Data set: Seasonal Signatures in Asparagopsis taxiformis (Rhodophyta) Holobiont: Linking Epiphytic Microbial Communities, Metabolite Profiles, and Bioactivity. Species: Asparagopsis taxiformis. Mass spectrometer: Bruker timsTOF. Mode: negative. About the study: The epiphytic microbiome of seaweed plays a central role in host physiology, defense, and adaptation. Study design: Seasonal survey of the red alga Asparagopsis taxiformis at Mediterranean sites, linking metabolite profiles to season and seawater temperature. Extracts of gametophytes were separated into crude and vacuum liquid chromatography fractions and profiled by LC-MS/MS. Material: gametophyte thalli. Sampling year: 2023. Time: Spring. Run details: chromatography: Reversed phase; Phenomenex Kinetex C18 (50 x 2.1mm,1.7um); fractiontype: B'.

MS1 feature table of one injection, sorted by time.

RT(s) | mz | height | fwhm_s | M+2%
325 | 446.649 | 2.0e3 | 10 | -
325 | 377.673 | 1.8e3 | 35 | -
327 | 352.850 | 4.4e3 | 12 | -
327 | 390.684 | 3.3e3 | 37 | -
327 | 502.683 | 3.3e3 | 20 | -
327 | 354.848 | 2.3e3 | 8 | -
327 | 312.769 | 2.0e3 | 6 | -
327 | 448.754 | 1.4e3 | 6 | -
327 | 422.674 | 1.4e3 | 21 | -
327 | 544.675 | 1.4e3 | 6 | -
327 | 450.706 | 1.4e3 | 11 | -
329 | 315.159 | 4.2e3 | 6 | -
329 | 598.685 | 3.5e3 | 10 | -
329 | 235.135 | 3.2e3 | 10 | -
329 | 373.103 | 2.8e3 | 7 | -
329 | 310.771 | 2.8e3 | 8 | -
329 | 438.685 | 2.7e3 | 8 | -
329 | 436.689 | 2.2e3 | 27 | -
329 | 596.687 | 2.1e3 | 12 | -
330 | 460.672 | 6.0e3 | 7 | -
330 | 458.674 | 5.6e3 | 6 | -
330 | 462.669 | 4.6e3 | 7 | -
330 | 464.667 | 2.4e3 | 20 | -
330 | 600.684 | 2.0e3 | 6 | -
330 | 512.684 | 1.4e3 | 11 | -
330 | 238.754 | 1.2e3 | 14 | -
332 | 309.172 | 3.1e3 | 16 | -
332 | 290.849 | 1.6e3 | 36 | -
333 | 488.599 | 5.2e3 | 8 | -
333 | 498.590 | 4.2e3 | 8 | -
333 | 412.668 | 2.7e3 | 7 | -
333 | 410.671 | 2.0e3 | 5 | -
333 | 452.703 | 1.7e3 | 6 | -
333 | 454.701 | 1.7e3 | 5 | -
334 | 719.491 | 2.0e3 | 7 | -
334 | 717.493 | 1.4e3 | 5 | -
334 | 162.961 | 1.3e3 | 20 | -
335 | 671.505 | 5.8e3 | 8 | -
335 | 669.507 | 3.8e3 | 9 | -
335 | 673.503 | 3.6e3 | 9 | -
335 | 356.719 | 2.8e3 | 7 | -
335 | 354.720 | 2.6e3 | 7 | -
335 | 454.659 | 1.6e3 | 4 | -
335 | 291.831 | 1.5e3 | 6 | -
336 | 496.654 | 5.5e3 | 9 | -
336 | 502.647 | 2.0e3 | 4 | -
336 | 442.679 | 1.6e3 | 5 | -
337 | 100.986 | 1.3e3 | 9 | -
338 | 384.858 | 1.5e3 | 4 | -
338 | 226.875 | 1.4e3 | 23 | -
339 | 115.004 | 3.5e3 | 9 | -
339 | 382.860 | 2.8e3 | 7 | -
339 | 480.798 | 2.3e3 | 6 | -
339 | 482.795 | 2.1e3 | 6 | -
339 | 546.640 | 2.0e3 | 4 | -
339 | 544.643 | 1.8e3 | 5 | -
339 | 380.862 | 1.6e3 | 4 | -
340 | 498.606 | 4.7e3 | 8 | -
340 | 500.603 | 4.2e3 | 8 | -
340 | 496.632 | 3.6e3 | 7 | -
340 | 502.601 | 2.3e3 | 5 | -
340 | 504.734 | 1.7e3 | 4 | -
340 | 404.665 | 1.5e3 | 6 | -
340 | 492.634 | 1.4e3 | 4 | -
342 | 540.680 | 3.9e3 | 7 | -
342 | 494.634 | 3.8e3 | 7 | -
342 | 332.835 | 2.9e3 | 13 | -
342 | 542.678 | 2.8e3 | 9 | -
342 | 396.673 | 2.1e3 | 5 | -
342 | 330.839 | 1.9e3 | 23 | -
342 | 376.823 | 1.7e3 | 5 | -
342 | 512.682 | 1.6e3 | 6 | -
342 | 544.674 | 1.5e3 | 6 | -
342 | 164.938 | 1.4e3 | 8 | -
342 | 594.591 | 1.3e3 | 7 | -
343 | 376.782 | 5.9e3 | 6 | -
343 | 420.772 | 4.5e3 | 6 | -
343 | 548.681 | 3.9e3 | 7 | -
343 | 550.681 | 3.4e3 | 6 | -
343 | 538.683 | 3.0e3 | 6 | -
343 | 590.596 | 2.7e3 | 14 | -
343 | 592.595 | 2.3e3 | 15 | -
343 | 496.689 | 1.7e3 | 10 | -
343 | 552.678 | 1.6e3 | 5 | -
344 | 378.779 | 5.4e3 | 7 | -
344 | 422.770 | 4.5e3 | 7 | -
344 | 239.129 | 4.4e3 | 7 | -
344 | 384.795 | 4.1e3 | 7 | -
344 | 195.140 | 4.0e3 | 6 | -
344 | 386.793 | 3.8e3 | 7 | -
344 | 546.675 | 2.8e3 | 19 | -
344 | 374.784 | 2.4e3 | 5 | -
344 | 382.797 | 2.0e3 | 5 | -
344 | 588.599 | 1.9e3 | 11 | -
344 | 582.698 | 1.5e3 | 19 | -
344 | 550.601 | 1.5e3 | 8 | -
344 | 748.935 | 1.5e3 | 13 | -
345 | 594.632 | 5.8e3 | 7 | -
345 | 466.720 | 5.3e3 | 6 | -
345 | 592.634 | 4.8e3 | 7 | -
345 | 464.722 | 4.0e3 | 7 | -
345 | 422.730 | 4.0e3 | 6 | -
345 | 460.656 | 3.3e3 | 7 | -
345 | 468.717 | 3.3e3 | 6 | -
345 | 458.657 | 3.2e3 | 6 | -
345 | 420.732 | 3.1e3 | 6 | -
345 | 596.630 | 3.1e3 | 5 | -
345 | 470.869 | 2.8e3 | 7 | -
345 | 432.742 | 2.7e3 | 6 | -
347 | 466.678 | 5.8e3 | 5 | -
347 | 472.867 | 4.2e3 | 9 | -
347 | 556.657 | 4.1e3 | 7 | -
347 | 514.666 | 3.4e3 | 9 | -
347 | 426.747 | 3.3e3 | 5 | -
347 | 558.656 | 3.0e3 | 6 | -
347 | 474.865 | 2.8e3 | 13 | -
347 | 580.700 | 2.1e3 | 17 | -
347 | 554.659 | 2.0e3 | 6 | -
347 | 634.588 | 2.0e3 | 7 | -
348 | 172.943 | 3.6e3 | 7 | -
348 | 170.946 | 3.1e3 | 7 | -
348 | 390.748 | 1.4e3 | 5 | -
348 | 556.888 | 1.4e3 | 9 | -
349 | 405.812 | 2.2e3 | 17 | -
350 | 470.657 | 5.3e3 | 13 | -
350 | 376.710 | 4.4e3 | 67 | -
350 | 450.653 | 4.0e3 | 9 | -
350 | 592.582 | 2.3e3 | 8 | -
350 | 311.187 | 1.5e3 | 5 | -
350 | 610.635 | 1.5e3 | 14 | -
351 | 444.659 | 4.6e3 | 7 | -
351 | 548.590 | 4.4e3 | 8 | -
351 | 621.656 | 3.3e3 | 21 | -
351 | 572.686 | 2.8e3 | 6 | -
351 | 464.666 | 2.6e3 | 6 | -
351 | 573.689 | 2.4e3 | 5 | -
351 | 275.030 | 2.4e3 | 9 | -
351 | 594.580 | 2.3e3 | 9 | -
351 | 277.028 | 2.3e3 | 10 | -
351 | 580.679 | 2.3e3 | 5 | -
351 | 179.109 | 1.9e3 | 7 | -
351 | 374.965 | 1.5e3 | 7 | -
351 | 586.571 | 1.2e3 | 6 | -
353 | 582.627 | 4.2e3 | 8 | -
353 | 151.113 | 4.2e3 | 7 | -
353 | 608.571 | 3.4e3 | 4 | -
353 | 610.570 | 2.4e3 | 4 | -
353 | 580.628 | 2.2e3 | 6 | -
353 | 586.622 | 2.2e3 | 7 | -
353 | 606.573 | 2.2e3 | 5 | -
353 | 345.000 | 2.0e3 | 4 | -
354 | 584.625 | 4.1e3 | 8 | -
355 | 374.712 | 5.6e3 | 71 | -
355 | 606.639 | 3.1e3 | 29 | 99
355 | 532.870 | 2.3e3 | 20 | -
355 | 539.049 | 2.2e3 | 6 | -
355 | 400.869 | 2.0e3 | 65 | -
355 | 644.812 | 1.7e3 | 4 | -
355 | 604.641 | 1.4e3 | 12 | -
355 | 378.708 | 1.3e3 | 16 | -
356 | 320.760 | 5.6e3 | 5 | -
356 | 512.650 | 5.2e3 | 6 | -
356 | 322.758 | 4.8e3 | 6 | -
356 | 472.654 | 2.8e3 | 9 | -
356 | 518.644 | 2.6e3 | 6 | -
356 | 517.146 | 2.1e3 | 5 | -
356 | 220.830 | 1.3e3 | 13 | -
357 | 876.848 | 3.0e3 | 19 | -
357 | 312.915 | 2.2e3 | 92 | -
359 | 139.113 | 5.8e3 | 7 | -
359 | 211.098 | 2.8e3 | 6 | -
359 | 210.927 | 1.7e3 | 7 | -
360 | 206.950 | 4.0e3 | 142 | -
360 | 492.780 | 4.0e3 | 14 | -
360 | 372.714 | 2.8e3 | 69 | -
360 | 335.224 | 2.7e3 | 18 | -
360 | 101.061 | 2.6e3 | 9 | -
360 | 686.953 | 2.0e3 | 15 | -
361 | 228.933 | 5.2e3 | 150 | -
361 | 490.782 | 3.9e3 | 13 | -
361 | 488.784 | 1.7e3 | 7 | -
361 | 210.887 | 1.4e3 | 13 | -
361 | 452.944 | 1.4e3 | 8 | -
363 | 360.755 | 5.6e3 | 10 | -
363 | 362.753 | 5.5e3 | 9 | -
363 | 514.659 | 3.8e3 | 5 | -
363 | 518.656 | 3.1e3 | 5 | -
363 | 534.868 | 2.3e3 | 17 | -
363 | 684.954 | 2.0e3 | 14 | -
363 | 358.757 | 1.9e3 | 6 | -
365 | 398.982 | 3.1e3 | 6 | -
365 | 402.978 | 2.9e3 | 9 | -
365 | 227.130 | 2.5e3 | 5 | -
365 | 351.218 | 1.7e3 | 10 | -
368 | 218.932 | 4.6e3 | 6 | -
368 | 754.922 | 2.7e3 | 12 | -
368 | 209.155 | 1.3e3 | 6 | -
369 | 412.669 | 5.4e3 | 6 | -
369 | 668.508 | 5.2e3 | 6 | -
369 | 664.511 | 4.9e3 | 6 | -
